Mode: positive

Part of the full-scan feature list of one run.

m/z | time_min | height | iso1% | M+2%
226.989 | 0.72 | 1.9e1 | - | -
228.971 | 0.72 | 7.1e0 | - | -
331.852 | 0.73 | 1.5e1 | - | -
473.849 | 0.73 | 1.2e1 | - | -
245.868 | 0.74 | 1.7e1 | - | -
1188.437 | 0.79 | 2.7e1 | - | -
120.069 | 0.85 | 3.6e1 | - | -
109.028 | 0.85 | 1.0e1 | - | -
646.739 | 0.85 | 1.6e1 | - | -
115.042 | 0.94 | 3.4e1 | - | -
432.180 | 0.94 | 3.2e1 | - | -
189.043 | 0.95 | 1.9e1 | - | -
133.060 | 0.95 | 1.5e1 | - | -
428.030 | 0.95 | 1.3e1 | - | -
136.060 | 0.96 | 3.3e1 | - | -
264.028 | 0.96 | 3.3e1 | - | -
370.086 | 0.96 | 2.5e1 | - | -
1081.292 | 0.96 | 2.4e1 | - | -
486.053 | 0.96 | 2.2e1 | - | -
726.222 | 0.96 | 1.2e1 | - | -
797.132 | 0.97 | 2.9e1 | - | -
495.018 | 1.00 | 3.6e1 | - | -
397.045 | 1.00 | 2.4e1 | - | -
435.020 | 1.00 | 1.0e1 | - | -
219.104 | 1.01 | 1.4e1 | - | -
157.012 | 1.02 | 2.1e1 | - | -
265.020 | 1.03 | 2.2e1 | - | -
138.057 | 1.03 | 1.3e1 | - | -
116.045 | 1.03 | 9.0e0 | - | -
278.985 | 1.03 | 8.4e0 | - | -
334.984 | 1.04 | 8.1e0 | - | -
247.051 | 1.05 | 2.2e1 | - | -
101.025 | 1.05 | 5.1e0 | - | -
393.985 | 1.06 | 1.9e1 | - | -
368.007 | 1.06 | 1.6e1 | - | -
315.927 | 1.06 | 1.1e1 | - | -
241.938 | 1.08 | 7.1e0 | - | -
219.031 | 1.09 | 1.0e1 | - | -
113.969 | 1.10 | 1.6e1 | - | -
229.982 | 1.10 | 1.0e1 | - | -
